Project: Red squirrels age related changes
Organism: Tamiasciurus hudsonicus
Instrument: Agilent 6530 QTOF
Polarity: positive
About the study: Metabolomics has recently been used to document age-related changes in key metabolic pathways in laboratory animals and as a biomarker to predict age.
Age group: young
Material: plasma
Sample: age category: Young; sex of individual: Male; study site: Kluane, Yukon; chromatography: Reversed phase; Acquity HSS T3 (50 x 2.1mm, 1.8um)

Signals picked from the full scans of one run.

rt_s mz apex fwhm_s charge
235 205.046 2.4e3 7 -
237 136.062 3.0e3 5 -
237 242.102 2.2e3 5 -
240 118.086 4.9e3 99 -
242 158.082 3.6e3 6 -
242 180.063 2.8e3 6 -
245 142.965 3.2e3 107 -
245 371.030 2.4e3 10 -
246 183.529 5.1e3 9 -
246 194.066 2.2e3 5 -
246 304.104 9.9e3 9 1
246 163.016 9.0e3 9 2
246 343.060 2.8e3 9 1
246 159.022 2.7e3 4 -
246 382.021 2.3e3 9 -
251 214.051 4.7e3 7 -
251 192.069 3.4e3 8 -
251 181.084 4.2e3 6 -
252 247.144 1.4e4 6 1
252 183.099 4.5e3 11 -
253 187.094 8.0e3 5 -
254 197.080 2.3e3 7 -
256 236.128 2.5e3 6 -
259 139.073 3.6e3 5 -
261 293.065 3.9e3 8 -
262 220.120 2.7e3 5 1
264 197.096 3.0e3 4 -
264 192.066 2.8e3 6 -
265 211.060 2.2e3 5 -
266 158.999 2.3e3 8 -
267 135.101 3.9e3 5 -
267 182.079 2.1e3 11 -
268 147.058 1.3e4 5 1
269 210.044 4.5e3 10 -
269 175.034 2.5e3 10 -
270 225.105 3.9e3 5 -
271 145.122 5.5e3 6 -
271 226.016 2.8e3 10 -
272 185.115 9.5e3 6 1
272 163.132 2.6e3 7 -
274 298.097 8.6e3 4 -
274 245.046 6.2e3 6 1
274 223.064 3.5e3 5 -
278 158.999 2.3e3 31 -
279 116.029 3.0e3 101 -
280 248.118 3.9e3 8 -
283 261.145 1.2e4 6 1
284 155.069 4.8e3 6 -
285 126.975 3.9e3 5 -
288 126.977 3.6e3 8 -
290 134.040 2.4e3 96 -
293 226.016 2.6e3 10 -
293 267.044 2.3e3 9 -
294 210.045 3.3e3 9 -
294 175.035 2.3e3 11 -
295 162.055 2.4e3 6 -
296 381.106 2.8e3 5 1
297 155.013 3.7e3 7 -
297 239.148 3.3e3 6 -
297 261.131 1.1e4 5 1
297 261.041 9.8e3 5 -
297 130.159 5.7e3 5 1
297 239.060 2.6e3 4 -
298 173.081 2.6e3 6 -
299 213.075 4.9e3 7 -
300 366.125 2.4e3 4 -
301 183.099 7.8e3 10 1
302 143.107 2.9e3 7 -
304 190.050 2.7e3 8 -
308 234.134 3.0e3 6 1
308 275.139 3.7e3 5 -
309 84.960 1.1e4 164 -
309 126.977 3.6e3 31 1
309 277.133 2.8e3 4 1
311 295.130 2.9e3 6 -
311 136.075 5.8e3 5 -
311 158.056 2.7e3 5 -
312 184.996 2.1e3 12 -
313 923.013 2.8e3 820 -
313 199.157 2.5e3 5 -
316 259.087 3.3e3 5 1
316 167.013 2.8e3 81 -
316 110.009 3.2e3 163 -
316 180.101 3.1e3 6 -
321 159.000 2.5e3 23 -
321 261.124 1.3e4 4 1
321 287.101 3.2e3 4 -
324 182.995 5.1e3 9 -
325 159.007 2.2e3 4 -
326 167.021 2.8e3 13 -
328 93.055 6.6e3 6 1
329 120.054 1.0e4 5 -
329 206.058 6.3e3 6 -
329 138.062 1.1e4 6 -
332 194.125 2.2e3 16 -
339 155.070 3.9e3 5 1
339 115.078 2.8e3 6 -
340 182.990 4.8e3 13 -
342 116.030 2.8e3 6 -
342 167.015 2.7e3 13 -
344 162.093 4.6e3 5 -
345 202.086 4.0e3 6 -
345 232.034 5.3e3 6 1
346 91.056 3.7e3 5 -
346 289.030 2.6e3 5 -
346 323.076 2.2e3 6 -
346 116.519 1.1e4 6 -
346 213.058 4.1e3 4 -
346 176.073 3.5e3 6 -
346 387.157 2.8e3 4 1
347 137.033 8.7e3 6 -
347 425.106 2.4e3 4 -
353 183.066 5.2e3 5 -
354 246.009 5.6e3 7 -
354 167.025 2.6e3 4 -
355 118.086 3.7e3 463 -
355 287.034 2.4e3 7 1
355 185.115 4.8e3 5 -
355 293.000 3.6e3 8 -
356 212.090 3.4e3 5 -
357 190.108 2.5e3 5 -
364 257.100 5.6e3 5 1
364 185.115 2.7e3 6 1
365 143.960 2.6e3 56 -
367 305.158 1.1e4 4 1
367 283.176 3.8e3 5 1
367 300.201 2.2e3 5 -
368 183.078 2.6e3 4 -
371 184.997 2.1e3 13 -
374 211.095 2.4e3 5 -
378 116.029 3.3e3 94 -
380 149.003 2.3e3 28 -
383 260.186 4.8e3 5 1
387 203.139 7.0e3 5 -
387 255.075 3.3e3 5 -
387 233.092 9.0e3 5 1
390 114.128 4.9e3 5 -
390 385.126 3.9e3 4 1
391 380.172 2.5e3 5 1
391 171.099 3.3e3 8 -
393 209.080 2.3e3 4 -
396 233.092 3.2e3 5 1
397 273.085 2.8e3 5 -
399 202.144 2.4e3 5 -
401 97.970 3.5e3 115 -
402 158.005 5.0e3 728 -
405 369.132 3.2e3 5 1
405 329.139 3.0e3 5 1
405 364.177 2.1e3 5 1
408 139.112 7.6e3 5 1
410 446.230 3.4e3 4 1
412 184.995 2.1e3 7 -
413 216.064 2.1e3 6 -
414 183.064 4.6e3 5 -
415 273.181 3.3e3 4 1
415 194.114 2.3e3 10 -
417 184.994 2.2e3 5 -
418 255.128 3.3e3 5 1
419 174.112 3.9e3 5 -
419 128.106 2.9e3 5 -
419 196.095 5.1e3 5 -
421 216.064 2.3e3 5 -
427 215.136 4.2e3 6 1
429 327.202 4.8e3 4 1
429 349.184 1.4e4 4 1
429 344.229 4.6e3 4 1
431 297.139 3.6e3 4 1
432 184.996 2.1e3 15 -
433 167.014 3.4e3 101 -
440 132.102 5.2e3 6 -
440 86.097 2.7e3 6 -
440 127.043 2.6e3 5 -
441 156.102 4.9e3 5 1
441 128.107 7.2e3 6 -
441 216.160 2.4e3 5 -
446 215.126 5.8e3 5 -
447 242.175 1.1e4 5 1
448 184.999 2.2e3 33 -
453 283.133 1.0e4 5 1
454 329.139 6.3e3 5 1
454 311.129 3.4e3 4 -
454 206.081 4.6e3 5 -
455 215.126 2.7e3 8 -
463 134.040 2.5e3 351 -
465 377.146 8.6e3 4 1
468 181.084 2.5e3 5 -
468 147.058 9.6e3 5 1
469 149.005 2.3e3 5 -
472 149.003 2.7e3 105 -
472 230.080 4.8e3 6 1
472 188.128 2.7e3 4 -
473 208.098 6.2e3 5 -
473 210.110 4.8e3 5 -
473 170.117 4.0e3 5 -
473 239.090 4.0e3 5 -
475 187.097 5.1e3 5 -
481 308.153 6.9e3 7 -
481 319.078 2.8e3 6 -
482 239.091 2.6e3 4 -
484 388.254 4.8e3 4 1
